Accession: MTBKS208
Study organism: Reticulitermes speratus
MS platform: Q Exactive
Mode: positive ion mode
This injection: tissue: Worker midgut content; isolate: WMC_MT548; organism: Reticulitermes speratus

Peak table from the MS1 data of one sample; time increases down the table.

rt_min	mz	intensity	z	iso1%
52.05	1041.7316	2.9e4	1	65
52.05	659.5139	2.4e4	-	-
52.08	1040.7292	2.7e4	-	-
52.08	287.2379	2.3e4	-	-
52.19	225.1485	2.7e4	-	-
52.23	441.2976	2.7e4	-	-
52.26	369.1251	4.3e4	-	-
52.26	481.0152	2.5e4	-	-
52.37	265.1434	2.7e4	-	-
52.40	447.3473	3.7e4	-	-
52.45	532.8990	2.4e4	-	-
52.54	304.3061	5.3e4	-	-
52.57	663.4540	3.3e4	-	-
52.61	304.2718	3.0e4	-	-
52.64	230.2478	3.7e4	-	-
52.64	272.1857	2.4e4	-	-
52.67	338.3418	1.1e5	-	-
52.70	291.2318	2.3e4	-	-
52.73	343.1730	9.8e4	-	-
52.73	566.5704	2.5e4	-	-
52.76	304.2985	2.7e4	-	-
52.80	378.2640	2.9e4	-	-
52.83	304.1940	4.0e4	-	-
52.83	680.4808	3.4e4	-	-
52.86	371.1677	5.6e4	-	-
52.89	289.1406	2.5e4	-	-
52.93	235.1904	4.1e4	-	-
52.93	235.2056	3.2e4	-	-
53.00	485.0110	2.4e4	-	-
53.02	237.1485	2.7e4	-	-
53.02	500.0417	2.5e4	-	-
53.06	457.2716	6.4e4	-	-
53.06	304.3030	3.3e4	-	-
53.06	1321.9855	3.1e4	-	-
53.06	481.0155	3.0e4	-	-
53.15	659.5139	2.5e4	-	-
53.17	285.2061	4.1e4	-	-
53.17	598.0463	2.5e4	-	-
53.21	392.9937	3.3e4	-	-
53.28	505.2441	2.9e4	-	-
53.31	251.1493	8.4e4	-	-
53.31	304.1884	4.1e4	-	-
53.31	587.9525	2.8e4	-	-
53.35	552.8746	2.8e4	-	-
53.39	416.1693	2.5e4	-	-
53.39	221.0472	2.5e4	-	-
53.42	422.2901	3.6e4	-	-
53.49	481.0156	4.0e4	-	-
53.51	304.1968	2.8e4	-	-
53.55	235.1693	1.0e5	-	-
53.58	351.9472	2.8e4	-	-
53.58	659.5136	2.4e4	-	-
53.61	283.2254	3.3e4	-	-
53.61	335.2214	2.4e4	-	-
53.69	304.3031	4.1e4	-	-
53.75	304.1920	3.5e4	-	-
53.78	687.8780	5.3e4	-	-
53.78	614.1810	2.5e4	-	-
53.78	304.2974	2.5e4	-	-
53.81	394.3529	6.3e4	-	-
53.81	304.3079	2.9e4	-	-
53.84	245.1747	4.3e4	-	-
53.87	627.8202	3.4e4	-	-
53.90	287.2374	2.4e4	-	-
54.05	304.2627	4.8e4	-	-
54.11	311.1101	3.9e4	-	-
54.11	258.2427	2.9e4	-	-
54.14	644.8225	3.0e4	-	-
54.20	273.2060	2.5e4	-	-
54.20	304.3115	2.5e4	-	-
54.20	313.2735	2.5e4	-	-
54.24	482.8969	3.4e4	-	-
54.24	300.2020	2.3e4	-	-
54.29	421.3218	3.9e4	-	-
54.29	336.1053	3.1e4	-	-
54.29	412.0743	2.6e4	-	-
54.29	287.2376	2.5e4	-	-
54.35	304.2338	8.1e4	-	-
54.35	381.0187	2.5e4	-	-
54.38	416.1694	2.4e4	-	-
54.40	242.0348	3.5e4	-	-
54.40	492.9912	2.5e4	-	-
54.44	385.2197	1.1e5	-	-
54.44	254.2115	2.7e4	-	-
54.46	427.8146	2.5e4	-	-
54.49	269.2111	1.5e5	-	-
54.49	687.8783	5.7e4	-	-
54.57	463.1972	3.8e4	-	-
54.57	358.9954	3.3e4	-	-
54.61	328.0114	3.8e4	-	-
54.61	349.2010	2.3e4	-	-
54.64	412.1779	6.5e4	-	-
54.64	439.9882	2.7e4	-	-
54.64	370.1297	2.5e4	-	-
54.70	304.1888	2.6e4	-	-
54.70	416.1788	2.5e4	-	-
54.73	304.3033	2.9e4	-	-
54.77	687.8778	5.3e4	-	-
54.77	589.8953	2.5e4	-	-
54.80	331.0020	8.7e4	-	-
54.87	239.2005	2.4e4	-	-
54.90	266.2324	2.3e4	-	-
54.94	382.0220	5.8e4	-	-
54.98	384.3471	8.9e4	-	-
54.98	245.0952	4.1e4	-	-
54.98	328.0815	3.3e4	-	-
54.98	291.2319	2.5e4	-	-
55.01	526.4317	7.5e4	1	39
55.03	271.2267	4.0e4	-	-
55.03	339.3449	3.2e4	-	-
55.03	287.2375	2.3e4	-	-
55.07	251.2004	7.0e4	-	-
55.10	416.1788	2.6e4	-	-
55.14	387.1359	3.0e4	-	-
55.14	389.2690	2.3e4	-	-
55.18	299.2580	2.4e4	-	-
55.18	635.9622	2.4e4	-	-
55.22	303.2172	2.8e4	-	-
55.22	541.9113	2.6e4	-	-
55.28	251.1278	5.5e4	-	-
55.28	330.0790	2.7e4	-	-
55.28	461.9811	2.5e4	-	-
55.31	229.1992	2.9e4	-	-
55.35	304.2339	5.6e4	-	-
55.35	361.9939	3.7e4	-	-
55.35	489.0094	2.5e4	-	-
55.37	287.1857	2.5e4	-	-
55.41	272.0650	4.4e4	-	-
55.41	431.2385	2.3e4	-	-
55.45	363.9940	3.5e4	-	-
55.48	304.2666	7.7e4	-	-
55.48	255.1590	2.8e4	-	-
55.55	487.8719	3.5e4	-	-
55.58	687.8776	5.9e4	-	-
55.58	627.8201	3.6e4	-	-
55.62	241.2161	3.1e4	-	-
55.68	509.8727	2.5e4	-	-
55.79	427.8143	4.0e4	-	-
55.82	327.0779	1.2e5	-	-
55.82	457.2228	2.9e4	-	-
55.82	567.9718	2.5e4	-	-
55.86	630.7706	7.2e4	-	-
55.86	438.3790	7.0e4	-	-
55.86	614.4840	6.8e4	-	-
55.86	244.1908	5.0e4	-	-
55.86	529.8581	2.4e4	-	-
55.90	304.2717	3.3e4	-	-
55.90	304.2975	2.5e4	-	-
55.93	385.3507	3.2e4	-	-
55.93	281.1418	2.5e4	-	-
55.93	234.0913	2.4e4	-	-
56.00	304.2338	5.9e4	-	-
56.00	278.1015	4.2e4	-	-
56.00	287.2377	2.4e4	-	-
56.04	304.2247	3.2e4	-	-
56.04	439.9884	2.5e4	-	-
56.04	461.9810	2.4e4	-	-
56.08	403.0017	2.6e4	-	-
56.08	485.0109	2.5e4	-	-
56.11	228.1959	1.2e5	-	-
56.11	238.0498	3.1e4	-	-
56.11	659.5138	2.6e4	-	-
56.14	631.9632	7.1e4	1	19
56.14	589.8950	4.2e4	-	-
56.18	532.8989	3.5e4	-	-
56.18	386.2228	2.9e4	-	-
56.21	466.8504	2.6e4	-	-
56.25	304.1959	3.1e4	-	-
56.25	304.2967	2.8e4	-	-
56.25	252.2170	2.4e4	-	-
56.29	396.1625	4.7e4	-	-
56.29	509.8730	2.6e4	-	-
56.29	593.5982	2.3e4	-	-
56.32	304.1900	3.5e4	-	-
56.32	441.2977	3.4e4	-	-
56.32	410.7874	2.4e4	-	-
56.35	270.0680	1.0e5	-	-
56.35	304.3031	3.2e4	-	-
56.35	409.3680	2.4e4	-	-
56.38	1221.9911	3.2e4	-	-
56.38	410.8118	2.7e4	-	-
56.45	255.2318	2.8e4	-	-
56.49	624.2364	2.5e4	-	-
56.52	291.2319	2.5e4	-	-
56.56	275.0145	2.8e4	-	-
56.59	270.2792	3.2e4	-	-
56.63	535.8246	5.8e4	-	-
56.63	467.8352	4.0e4	-	-
56.63	335.0847	3.7e4	-	-
56.63	237.1120	3.2e4	-	-
56.66	378.9781	1.3e5	-	-
56.66	531.8535	1.1e5	-	-
56.66	690.8283	4.6e4	-	-
56.66	472.8410	4.5e4	-	-
56.66	373.1287	3.0e4	-	-
56.66	635.9623	2.9e4	-	-
56.66	537.5359	2.9e4	-	-
56.66	440.9683	2.8e4	-	-
56.66	265.2161	2.4e4	-	-
56.70	380.0162	1.4e5	-	-
